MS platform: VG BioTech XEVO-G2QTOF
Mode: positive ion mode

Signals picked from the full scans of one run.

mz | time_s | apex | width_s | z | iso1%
188.201 | 340 | 2.4e2 | 2 | - | -
147.932 | 340 | 1.9e2 | 7 | - | -
1289.490 | 340 | 1.9e2 | 4 | 3 | 122
674.256 | 340 | 1.6e2 | 5 | - | -
1289.856 | 340 | 1.2e2 | 4 | - | -
1290.507 | 340 | 2.5e2 | 3 | - | -
648.174 | 340 | 2.4e2 | 3 | - | -
307.263 | 340 | 2.3e2 | 3 | - | -
591.273 | 340 | 1.9e2 | 2 | - | -
186.955 | 341 | 2.5e2 | 5 | - | -
163.036 | 341 | 2.4e2 | 6 | - | -
130.008 | 341 | 1.9e2 | 11 | - | -
171.990 | 341 | 1.5e2 | 4 | - | -
343.283 | 341 | 2.2e2 | 2 | - | -
567.222 | 341 | 2.1e2 | 4 | - | -
153.132 | 341 | 1.7e2 | 7 | - | -
190.121 | 341 | 1.5e2 | 2 | - | -
223.988 | 341 | 1.3e2 | 5 | - | -
112.018 | 342 | 4.3e2 | 11 | - | -
99.081 | 342 | 1.5e2 | 6 | - | -
589.147 | 342 | 1.5e2 | 4 | - | -
183.137 | 342 | 1.3e2 | 11 | - | -
557.205 | 342 | 3.1e2 | 5 | - | -
334.087 | 342 | 2.1e2 | 4 | - | -
199.988 | 342 | 1.4e2 | 9 | - | -
139.991 | 342 | 1.3e2 | 5 | - | -
491.162 | 344 | 4.5e2 | 8 | - | -
312.569 | 344 | 2.4e2 | 4 | - | -
493.179 | 344 | 2.1e2 | 5 | - | -
639.179 | 344 | 1.5e2 | 9 | - | -
121.102 | 344 | 1.5e2 | 7 | - | -
621.165 | 344 | 1.5e2 | 5 | - | -
303.582 | 344 | 1.4e2 | 5 | - | -
128.950 | 345 | 2.4e2 | 10 | - | -
637.341 | 345 | 2.0e2 | 5 | - | -
171.146 | 345 | 1.8e2 | 6 | - | -
574.264 | 345 | 1.4e2 | 3 | - | -
395.331 | 345 | 3.0e2 | 6 | - | -
139.110 | 345 | 2.1e2 | 7 | - | -
717.313 | 346 | 1.7e2 | 3 | - | -
643.390 | 346 | 1.6e2 | 3 | - | -
606.242 | 346 | 4.3e2 | 4 | 1 | 44
158.001 | 346 | 2.5e2 | 4 | - | -
691.228 | 347 | 1.9e2 | 3 | - | -
182.984 | 347 | 1.6e2 | 6 | - | -
90.506 | 347 | 2.3e2 | 5 | - | -
186.957 | 347 | 1.7e2 | 3 | - | -
111.520 | 347 | 1.4e2 | 2 | - | -
453.234 | 347 | 1.4e2 | 4 | - | -
615.234 | 347 | 2.2e2 | 2 | - | -
450.229 | 347 | 1.8e2 | 2 | - | -
169.975 | 347 | 1.4e2 | 10 | - | -
139.987 | 348 | 2.0e2 | 11 | - | -
158.005 | 348 | 2.7e2 | 2 | - | -
432.217 | 348 | 2.4e2 | 3 | - | -
112.518 | 348 | 1.6e2 | 3 | - | -
450.244 | 348 | 1.6e2 | 4 | - | -
113.017 | 348 | 1.3e2 | 5 | - | -
614.238 | 349 | 4.1e2 | 1 | - | -
579.193 | 349 | 3.8e2 | 3 | - | -
154.989 | 349 | 2.0e2 | 2 | - | -
499.239 | 349 | 1.7e2 | 4 | - | -
481.218 | 349 | 1.7e2 | 3 | - | -
453.223 | 349 | 1.4e2 | 2 | - | -
580.188 | 349 | 1.3e2 | 2 | - | -
421.231 | 349 | 1.3e2 | 4 | - | -
636.332 | 349 | 1.2e2 | 2 | - | -
449.108 | 349 | 3.5e2 | 2 | - | -
223.992 | 349 | 1.4e2 | 1 | - | -
471.240 | 349 | 1.4e2 | 4 | - | -
635.161 | 349 | 1.4e2 | 3 | - | -
509.175 | 350 | 2.6e2 | 9 | - | -
139.113 | 350 | 1.6e2 | 5 | - | -
355.099 | 350 | 1.4e2 | 2 | - | -
745.140 | 351 | 2.8e2 | 9 | - | -
530.230 | 351 | 1.9e2 | 9 | - | -
155.109 | 351 | 1.3e2 | 8 | - | -
614.284 | 351 | 1.3e2 | 5 | - | -
749.129 | 353 | 4.3e2 | 9 | - | -
1039.356 | 353 | 2.0e2 | 7 | - | -
552.223 | 353 | 1.7e2 | 10 | - | -
149.931 | 353 | 1.6e2 | 17 | - | -
591.146 | 355 | 3.9e2 | 7 | - | -
543.279 | 355 | 2.8e2 | 9 | - | -
465.192 | 355 | 2.5e2 | 9 | - | -
209.150 | 355 | 1.9e2 | 9 | - | -
513.214 | 355 | 1.7e2 | 9 | - | -
1121.322 | 355 | 1.5e2 | 7 | - | -
1119.381 | 356 | 4.3e2 | 7 | - | -
632.284 | 356 | 2.2e2 | 15 | - | -
1270.234 | 356 | 1.9e2 | 8 | - | -
652.208 | 356 | 1.8e2 | 9 | - | -
748.117 | 356 | 1.6e2 | 9 | - | -
909.452 | 357 | 2.9e2 | 6 | - | -
745.119 | 357 | 1.9e2 | 7 | - | -
661.380 | 357 | 1.4e2 | 4 | - | -
163.038 | 358 | 3.0e2 | 13 | - | -
537.217 | 358 | 1.6e2 | 4 | - | -
661.404 | 358 | 1.4e2 | 4 | - | -
318.679 | 359 | 1.3e2 | 6 | - | -
512.190 | 361 | 2.4e2 | 5 | - | -
135.117 | 361 | 1.3e2 | 5 | - | -
611.173 | 361 | 2.4e2 | 3 | - | -
566.207 | 362 | 1.3e2 | 5 | - | -
1070.391 | 363 | 4.3e2 | 4 | - | -
550.210 | 363 | 4.2e2 | 4 | - | -
526.200 | 363 | 2.5e2 | 4 | - | -
186.953 | 363 | 2.2e2 | 5 | - | -
527.208 | 363 | 2.1e2 | 3 | - | -
573.260 | 363 | 2.1e2 | 4 | - | -
1070.428 | 363 | 1.8e2 | 4 | 1 | 50
573.242 | 363 | 1.7e2 | 3 | - | -
1091.325 | 363 | 1.6e2 | 2 | - | -
302.571 | 363 | 2.6e2 | 3 | - | -
193.121 | 364 | 3.0e2 | 3 | - | -
171.988 | 364 | 1.4e2 | 3 | - | -
133.099 | 364 | 1.6e2 | 4 | - | -
597.251 | 364 | 1.2e2 | 4 | - | -
130.008 | 366 | 2.0e2 | 7 | - | -
186.958 | 366 | 1.7e2 | 3 | - | -
102.014 | 366 | 1.4e2 | 7 | - | -
211.127 | 366 | 2.6e2 | 4 | - | -
90.508 | 366 | 1.5e2 | 1 | - | -
186.982 | 366 | 1.3e2 | 8 | - | -
622.206 | 366 | 3.4e2 | 3 | - | -
147.934 | 366 | 1.7e2 | 10 | - | -
190.957 | 367 | 2.3e2 | 5 | - | -
565.211 | 367 | 2.1e2 | 5 | - | -
483.193 | 367 | 1.9e2 | 2 | - | -
293.211 | 367 | 1.4e2 | 3 | - | -
139.110 | 367 | 1.2e2 | 6 | - | -
510.176 | 367 | 2.5e2 | 3 | - | -
151.109 | 367 | 1.4e2 | 1 | - | -
640.226 | 367 | 1.4e2 | 5 | - | -
777.366 | 367 | 1.7e2 | 3 | - | -
112.518 | 367 | 1.5e2 | 5 | - | -
133.103 | 367 | 1.5e2 | 4 | - | -
449.102 | 369 | 2.6e2 | 3 | - | -
497.236 | 369 | 2.2e2 | 5 | - | -
154.989 | 369 | 1.8e2 | 7 | - | -
483.242 | 369 | 1.6e2 | 3 | - | -
213.150 | 369 | 1.8e2 | 3 | - | -
171.139 | 369 | 1.8e2 | 3 | - | -
184.979 | 369 | 1.7e2 | 4 | - | -
616.297 | 369 | 1.6e2 | 1 | - | -
149.930 | 370 | 2.4e2 | 4 | - | -
497.227 | 370 | 2.3e2 | 6 | - | -
141.986 | 370 | 1.4e2 | 4 | - | -
515.224 | 370 | 1.4e2 | 1 | - | -
223.988 | 370 | 1.3e2 | 3 | - | -
186.955 | 370 | 2.8e2 | 6 | - | -
90.505 | 370 | 2.1e2 | 3 | - | -
184.985 | 370 | 3.4e2 | 5 | - | -
197.150 | 370 | 1.4e2 | 3 | - | -
483.196 | 371 | 1.6e2 | 3 | - | -
355.100 | 371 | 1.5e2 | 1 | - | -
239.159 | 371 | 1.5e2 | 2 | - | -
169.976 | 371 | 3.5e2 | 3 | - | -
156.967 | 371 | 1.4e2 | 2 | - | -
213.149 | 371 | 1.3e2 | 2 | - | -
163.037 | 371 | 3.6e2 | 7 | - | -
171.138 | 371 | 2.7e2 | 1 | - | -
560.287 | 371 | 2.7e2 | 2 | - | -
130.967 | 371 | 2.2e2 | 7 | - | -
147.932 | 371 | 1.7e2 | 4 | - | -
186.982 | 371 | 1.7e2 | 1 | - | -
158.007 | 371 | 3.0e2 | 3 | - | -
532.252 | 371 | 2.4e2 | 3 | - | -
497.221 | 371 | 2.3e2 | 2 | - | -
223.989 | 371 | 1.5e2 | 2 | - | -
209.157 | 371 | 1.3e2 | 4 | - | -
141.957 | 371 | 1.2e2 | 2 | - | -
147.928 | 371 | 2.1e2 | 4 | - | -
515.216 | 371 | 1.3e2 | 1 | - | -
199.986 | 371 | 1.2e2 | 1 | - | -
169.980 | 372 | 2.8e2 | 2 | - | -
634.312 | 372 | 2.5e2 | 6 | - | -
130.009 | 372 | 2.8e2 | 1 | - | -
111.522 | 372 | 2.0e2 | 3 | - | -
423.281 | 372 | 1.2e2 | 2 | - | -
483.205 | 372 | 1.2e2 | 2 | - | -
515.225 | 373 | 2.1e2 | 3 | - | -
466.217 | 373 | 1.9e2 | 1 | - | -
609.175 | 373 | 1.8e2 | 3 | 1 | 53
244.189 | 373 | 1.4e2 | 2 | - | -
512.204 | 373 | 4.0e2 | 2 | - | -
441.301 | 373 | 2.2e2 | 3 | - | -
567.156 | 373 | 1.8e2 | 3 | - | -
528.304 | 373 | 1.3e2 | 2 | - | -
530.309 | 373 | 1.2e2 | 3 | - | -
546.233 | 373 | 4.2e2 | 2 | - | -
89.507 | 373 | 1.2e2 | 8 | - | -
512.198 | 373 | 4.1e2 | 2 | - | -
295.227 | 373 | 2.1e2 | 1 | - | -
183.134 | 373 | 1.5e2 | 1 | - | -
190.960 | 373 | 1.4e2 | 2 | - | -
277.217 | 373 | 1.3e2 | 4 | - | -
102.033 | 373 | 1.2e2 | 2 | - | -
493.180 | 374 | 2.9e2 | 4 | - | -
537.249 | 374 | 1.7e2 | 3 | - | -
